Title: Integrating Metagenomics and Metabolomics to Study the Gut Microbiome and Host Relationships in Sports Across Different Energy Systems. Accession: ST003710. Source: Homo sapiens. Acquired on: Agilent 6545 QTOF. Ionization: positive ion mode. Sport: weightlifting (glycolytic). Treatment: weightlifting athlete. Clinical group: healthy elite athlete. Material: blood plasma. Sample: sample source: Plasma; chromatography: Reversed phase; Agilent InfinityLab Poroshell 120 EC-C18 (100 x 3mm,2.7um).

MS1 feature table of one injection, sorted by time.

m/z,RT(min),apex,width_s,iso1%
772.617,12.64,4.8e3,6,-
509.380,12.64,4.3e3,5,32
689.560,12.64,4.2e3,5,-
732.607,12.64,4.1e3,8,-
809.647,12.64,3.9e3,5,-
792.591,12.64,3.7e3,7,64
834.601,12.64,3.6e3,6,52
718.587,12.64,3.4e3,4,-
757.620,12.64,3.4e3,5,-
719.571,12.64,3.3e3,6,-
836.617,12.64,3.2e3,5,48
701.560,12.64,3.1e3,4,-
731.604,12.64,3.0e3,5,-
715.575,12.64,2.9e3,5,-
771.574,12.64,2.5e3,9,-
730.539,12.64,2.4e3,6,-
818.606,12.64,2.3e3,5,54
157.013,12.64,1.9e3,6,-
838.631,12.64,1.8e3,4,-
717.590,12.64,1.8e3,7,-
520.339,12.64,1.8e3,7,-
482.362,12.64,1.7e3,7,-
822.637,12.64,1.6e3,6,-
799.668,12.64,1.5e3,7,-
781.597,12.64,1.5e3,19,-
590.430,12.64,1.3e3,12,-
821.624,12.64,1.2e3,4,-
764.524,12.64,1.1e3,11,-
360.364,12.66,5.5e3,6,26
191.144,12.66,4.9e3,6,-
119.087,12.66,2.4e3,30,-
675.546,12.66,2.3e3,6,-
165.092,12.66,2.1e3,6,-
797.646,12.66,2.0e3,9,-
797.589,12.66,1.6e3,22,-
341.287,12.66,1.5e3,10,-
315.195,12.66,1.3e3,11,-
416.366,12.66,1.2e3,25,-
79.938,12.66,1.2e3,11,-
355.284,12.67,3.8e3,4,-
149.046,12.69,4.2e3,9,-
301.217,12.69,2.5e3,5,-
107.086,12.69,1.9e3,19,-
209.154,12.69,1.9e3,8,-
478.347,12.69,1.4e3,11,-
115.964,12.69,1.2e3,9,-
546.373,12.70,3.0e3,4,44
540.427,12.70,2.4e3,5,-
613.453,12.70,1.9e3,6,53
288.254,12.70,1.4e3,20,-
380.337,12.72,2.3e3,8,-
212.237,12.72,1.4e3,14,-
372.347,12.72,1.1e3,10,-
363.311,12.74,5.1e3,6,23
385.293,12.74,4.8e3,6,-
524.368,12.74,4.5e3,7,-
487.232,12.74,4.0e3,8,26
569.428,12.74,2.6e3,7,31
524.862,12.74,2.3e3,6,-
165.054,12.74,1.1e3,26,-
536.372,12.75,4.5e3,9,45
503.205,12.75,3.0e3,6,-
525.400,12.75,2.5e3,9,-
87.936,12.75,1.6e3,18,-
59.931,12.75,1.4e3,22,-
114.092,12.75,1.3e3,17,-
502.348,12.77,5.1e3,7,49
465.250,12.77,2.7e3,7,-
493.835,12.77,1.8e3,6,-
401.266,12.77,1.5e3,6,-
480.336,12.79,5.8e3,6,29
481.373,12.79,3.4e3,7,-
471.823,12.79,2.7e3,9,66
906.485,12.79,1.6e3,15,-
132.102,12.79,1.3e3,14,-
102.947,12.79,1.2e3,45,-
834.606,12.79,1.2e3,5,-
291.231,12.79,1.2e3,6,-
942.634,12.79,1.2e3,17,-
89.060,12.80,3.3e3,7,-
57.070,12.80,2.9e3,8,-
247.206,12.80,1.8e3,7,-
480.836,12.80,1.7e3,17,-
283.226,12.80,1.3e3,7,-
133.101,12.80,1.3e3,31,-
437.348,12.82,6.4e3,6,34
161.096,12.82,2.4e3,6,-
135.081,12.82,2.0e3,6,-
93.956,12.82,1.8e3,21,-
341.306,12.84,7.7e3,5,24
496.377,12.84,5.5e3,8,26
898.610,12.84,4.3e3,8,59
311.295,12.84,3.8e3,6,-
305.269,12.84,3.6e3,6,-
395.278,12.84,3.5e3,7,-
458.323,12.84,3.1e3,8,48
449.809,12.84,2.9e3,6,71
355.285,12.84,2.5e3,4,-
534.392,12.84,2.0e3,4,-
151.097,12.84,1.9e3,7,-
195.122,12.84,1.8e3,23,-
482.368,12.84,1.7e3,6,-
327.251,12.84,1.3e3,5,-
772.469,12.84,1.3e3,8,-
599.503,12.84,1.3e3,14,-
227.201,12.85,1.5e3,14,-
102.954,12.85,1.5e3,10,-
427.796,12.85,1.4e3,8,-
74.937,12.85,1.4e3,14,-
786.713,12.85,1.3e3,11,-
62.929,12.85,1.2e3,14,-
371.276,12.85,1.1e3,5,-
406.331,12.87,1.6e3,28,-
494.361,12.89,5.5e3,5,25
228.232,12.89,1.5e3,5,-
298.365,12.89,1.3e3,18,-
429.319,12.90,5.1e3,7,-
531.257,12.90,3.1e3,7,-
407.337,12.90,2.7e3,8,-
889.529,12.90,1.5e3,53,-
445.294,12.90,1.5e3,6,-
820.527,12.92,4.9e3,21,-
424.363,12.92,4.4e3,6,-
240.100,12.92,3.1e3,4,-
566.340,12.92,2.0e3,4,-
732.604,12.92,1.8e3,5,48
744.554,12.92,1.8e3,25,-
691.275,12.92,1.4e3,5,-
568.336,12.92,1.4e3,5,-
823.542,12.92,1.4e3,9,-
681.246,12.92,1.3e3,4,-
778.538,12.92,1.3e3,18,-
285.335,12.92,1.2e3,28,-
104.107,12.94,7.9e3,5,-
646.279,12.94,7.2e3,6,37
506.361,12.94,6.4e3,6,-
626.297,12.94,5.6e3,4,29
623.290,12.94,5.5e3,5,44
487.280,12.94,3.2e3,5,31
662.252,12.94,3.0e3,5,41
606.287,12.94,2.7e3,6,-
869.374,12.94,2.1e3,5,-
613.260,12.94,2.1e3,6,-
607.290,12.94,1.9e3,5,-
769.552,12.94,1.9e3,20,-
619.294,12.94,1.6e3,4,-
616.266,12.94,1.5e3,4,-
551.395,12.94,1.2e3,8,-
728.438,12.94,1.1e3,8,-
259.170,12.95,3.1e3,4,-
279.094,12.95,1.9e3,30,-
771.572,12.95,1.6e3,8,-
573.407,12.95,1.6e3,9,-
608.324,12.95,1.4e3,5,-
141.114,12.95,1.4e3,29,-
705.479,12.95,1.4e3,8,-
346.009,12.97,1.5e3,50,-
395.240,12.99,1.9e3,4,-
661.453,13.02,1.9e3,7,-
149.038,13.02,1.7e3,14,-
451.364,13.02,1.4e3,6,-
585.374,13.02,1.3e3,85,-
478.349,13.02,1.2e3,13,-
468.390,13.03,5.1e3,7,34
575.285,13.03,4.4e3,7,38
473.346,13.03,3.7e3,6,38
762.558,13.03,1.8e3,5,-
454.387,13.05,4.6e3,4,38
232.170,13.05,4.0e3,6,-
163.112,13.05,2.1e3,7,-
177.112,13.05,1.5e3,28,-
591.258,13.05,1.3e3,7,-
312.363,13.07,8.1e3,7,25
617.426,13.07,2.9e3,7,43
228.269,13.07,1.9e3,6,-
123.117,13.07,1.4e3,25,-
139.112,13.07,1.2e3,7,-
715.575,13.07,1.2e3,42,-
400.379,13.08,7.1e3,6,30
886.497,13.08,1.2e3,41,-
573.400,13.10,2.8e3,10,46
381.207,13.10,2.3e3,5,-
607.182,13.10,2.1e3,8,35
908.507,13.10,1.5e3,22,91
263.237,13.10,1.5e3,31,-
335.258,13.10,1.3e3,14,-
207.174,13.10,1.2e3,15,-
473.363,13.12,4.2e3,4,-
531.367,13.12,2.4e3,4,-
880.480,13.12,2.3e3,18,71
882.493,13.12,2.3e3,15,75
191.143,13.12,2.2e3,5,-
732.607,13.12,2.1e3,7,61
491.372,13.12,1.8e3,8,-
60.987,13.12,1.6e3,9,-
735.569,13.12,1.4e3,18,-
504.307,13.13,7.6e3,4,23
512.417,13.13,7.1e3,7,34
279.232,13.13,5.0e3,6,-
224.129,13.13,4.9e3,48,-
